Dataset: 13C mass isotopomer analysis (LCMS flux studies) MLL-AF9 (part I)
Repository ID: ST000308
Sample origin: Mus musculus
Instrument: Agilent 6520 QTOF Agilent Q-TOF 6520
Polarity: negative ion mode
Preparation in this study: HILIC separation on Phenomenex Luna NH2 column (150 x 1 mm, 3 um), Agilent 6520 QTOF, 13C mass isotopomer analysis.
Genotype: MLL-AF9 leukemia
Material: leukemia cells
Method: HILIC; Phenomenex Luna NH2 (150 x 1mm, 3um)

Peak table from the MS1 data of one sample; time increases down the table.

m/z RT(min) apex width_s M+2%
248.043 31.49 1.2e3 49 -
518.279 31.51 3.5e3 57 -
441.271 31.52 2.2e3 10 -
359.115 31.52 1.5e3 44 -
753.530 31.54 1.8e3 61 -
207.070 31.57 3.3e3 6 -
756.473 31.57 1.4e3 26 -
657.544 31.57 1.3e3 29 -
176.043 31.57 1.3e3 46 -
443.240 31.61 2.3e3 17 -
208.933 31.62 1.7e3 41 -
525.144 31.62 1.3e3 17 -
629.540 31.62 1.2e3 5 -
687.596 31.66 1.6e3 10 -
465.147 31.69 5.2e3 43 -
877.585 31.69 1.7e3 72 -
780.557 31.69 1.5e3 16 -
657.539 31.69 1.4e3 13 -
678.523 31.69 1.3e3 13 -
802.560 31.71 4.6e3 84 -
407.155 31.71 1.5e3 119 -
271.099 31.72 2.2e3 21 -
756.483 31.72 1.4e3 27 -
444.236 31.72 1.3e3 20 -
345.089 31.76 2.6e3 30 -
517.148 31.76 1.6e3 138 -
519.273 31.76 1.4e3 32 -
752.532 31.79 3.3e3 65 -
1027.361 31.79 2.5e3 60 -
279.232 31.84 1.3e3 33 -
687.595 31.86 1.9e3 14 -
1026.362 31.87 4.3e3 68 -
326.035 31.89 2.2e3 48 -
444.241 31.89 1.3e3 14 -
271.097 31.91 2.5e3 8 -
765.581 31.91 1.7e3 116 -
601.441 31.91 1.3e3 15 -
599.443 31.92 2.7e3 90 -
330.918 31.92 2.2e3 55 -
654.559 31.92 1.9e3 118 -
130.992 31.92 1.3e3 17 -
345.089 31.94 3.2e3 157 -
907.590 31.94 1.8e3 68 -
445.222 31.97 1.5e3 19 -
778.565 31.99 1.7e3 29 -
733.568 31.99 1.4e3 22 -
660.542 32.02 2.0e3 15 -
388.130 32.04 1.6e3 56 -
274.049 32.07 1.9e3 11 -
330.973 32.07 1.3e3 17 -
729.535 32.09 2.0e3 74 -
325.183 32.12 1.5e3 56 -
687.600 32.14 1.9e3 10 -
466.148 32.16 1.9e3 7 -
776.560 32.17 1.5e3 142 -
359.114 32.17 1.3e3 29 -
804.587 32.19 2.5e3 22 -
669.451 32.21 2.3e3 185 -
687.608 32.21 2.0e3 8 -
271.154 32.21 1.6e3 55 -
832.628 32.22 1.4e3 58 -
828.585 32.22 1.3e3 56 -
632.511 32.26 2.0e3 74 -
775.553 32.27 2.2e3 162 -
347.087 32.29 1.4e3 29 -
617.418 32.29 1.3e3 43 -
329.092 32.31 2.1e3 187 -
274.051 32.31 2.1e3 133 -
516.152 32.31 1.6e3 96 -
956.969 32.32 1.6e3 11 -
728.531 32.34 3.2e3 78 -
517.148 32.34 1.8e3 126 -
248.042 32.39 1.3e3 58 -
197.806 32.42 1.3e3 134 -
445.228 32.44 1.5e3 41 -
388.130 32.44 1.3e3 18 -
630.544 32.44 1.2e3 90 -
634.495 32.46 2.4e3 33 -
443.231 32.49 2.8e3 9 -
519.270 32.49 1.6e3 44 -
793.557 32.52 2.2e3 22 -
687.596 32.57 2.1e3 10 -
331.099 32.59 1.5e3 89 -
726.535 32.61 4.1e3 127 -
312.908 32.61 2.1e3 77 -
880.523 32.62 1.5e3 113 -
687.605 32.66 2.4e3 9 -
850.661 32.66 1.7e3 38 -
160.840 32.66 1.2e3 19 -
289.059 32.67 2.6e3 88 -
659.519 32.69 4.0e3 151 -
666.597 32.69 1.8e3 178 -
330.080 32.69 1.5e3 23 -
771.564 32.69 1.4e3 10 -
657.527 32.71 1.8e3 6 -
141.016 32.74 1.4e3 27 -
359.115 32.74 1.2e3 73 -
210.930 32.74 1.2e3 28 -
261.056 32.76 1.9e3 148 -
830.600 32.76 1.4e3 9 -
688.600 32.76 1.2e3 10 -
445.228 32.77 1.6e3 54 -
249.974 32.79 1.3e3 58 -
443.230 32.82 2.7e3 13 -
687.597 32.82 2.0e3 10 -
504.098 32.84 1.6e3 33 -
688.612 32.84 1.3e3 35 -
465.147 32.86 4.8e3 61 -
331.103 32.86 1.5e3 48 -
330.084 32.86 1.4e3 16 -
121.029 32.87 1.4e3 5 -
729.541 32.87 1.3e3 27 -
655.556 32.92 1.3e3 92 -
628.542 32.99 2.3e3 206 -
687.514 33.01 1.4e3 7 -
423.093 33.01 1.4e3 93 -
208.934 33.06 2.5e3 95 -
764.577 33.07 3.0e3 127 -
836.625 33.09 1.2e3 86 -
675.340 33.09 1.2e3 12 -
347.088 33.11 1.3e3 32 -
678.540 33.12 1.4e3 59 -
466.143 33.14 2.0e3 31 -
661.522 33.16 2.6e3 121 -
670.605 33.19 2.3e3 135 -
736.530 33.21 3.5e3 104 -
525.142 33.21 1.3e3 56 -
407.155 33.22 1.3e3 23 -
249.973 33.22 1.3e3 41 -
671.604 33.26 1.3e3 157 -
479.173 33.26 1.2e3 13 -
657.531 33.27 2.1e3 50 -
660.543 33.31 2.4e3 85 -
289.059 33.31 2.1e3 44 -
330.080 33.31 1.8e3 96 -
274.051 33.32 2.1e3 79 -
443.233 33.36 3.2e3 49 -
824.558 33.36 1.5e3 17 -
679.536 33.39 1.5e3 109 -
572.478 33.39 1.2e3 40 -
388.130 33.41 1.6e3 81 -
835.628 33.41 1.3e3 84 -
465.149 33.42 4.4e3 49 -
659.530 33.42 4.3e3 12 -
625.459 33.42 2.7e3 85 -
259.920 33.44 1.5e3 119 -
828.590 33.46 1.5e3 57 -
504.097 33.47 1.6e3 88 -
737.536 33.49 1.7e3 35 -
657.535 33.51 2.1e3 9 -
771.565 33.51 1.3e3 25 -
393.277 33.52 1.6e3 70 -
312.907 33.54 2.1e3 84 -
248.043 33.54 1.3e3 58 -
171.138 33.56 2.0e3 29 -
232.923 33.59 2.5e3 112 -
259.919 33.59 1.4e3 10 -
660.540 33.62 2.0e3 18 -
271.155 33.64 1.4e3 41 -
832.626 33.67 1.7e3 151 -
276.931 33.67 1.3e3 59 -
331.096 33.69 1.6e3 15 -
210.931 33.71 1.4e3 72 -
891.616 33.72 2.8e3 27 -
445.224 33.72 1.5e3 11 -
466.125 33.74 2.2e3 6 -
466.172 33.74 1.7e3 6 -
331.104 33.74 1.4e3 7 -
643.593 33.74 1.4e3 98 -
176.044 33.74 1.2e3 98 -
466.155 33.76 1.6e3 10 -
525.143 33.76 1.5e3 57 -
663.526 33.77 1.3e3 38 -
890.639 33.79 3.0e3 76 -
690.509 33.81 1.4e3 49 -
400.052 33.84 1.3e3 122 -
443.231 33.86 2.7e3 22 -
271.151 33.86 1.3e3 12 -
347.089 33.94 1.5e3 61 -
261.055 33.97 1.9e3 58 -
700.510 33.97 1.7e3 50 -
331.100 33.97 1.5e3 22 -
784.559 33.97 1.5e3 106 -
261.057 33.99 1.8e3 11 -
259.920 34.01 1.4e3 24 -
119.035 34.02 3.4e3 179 -
666.300 34.04 1.4e3 59 -
666.596 34.06 1.7e3 35 -
726.539 34.06 1.5e3 14 -
466.146 34.07 1.7e3 15 -
332.915 34.07 1.5e3 134 -
588.512 34.09 1.5e3 59 -
359.116 34.11 1.4e3 44 -
823.592 34.12 1.9e3 16 -
466.154 34.12 1.7e3 6 -
830.618 34.12 1.6e3 9 -
517.276 34.12 1.3e3 8 -
674.492 34.14 2.0e3 14 -
822.591 34.17 3.3e3 14 -
176.044 34.17 1.3e3 15 -
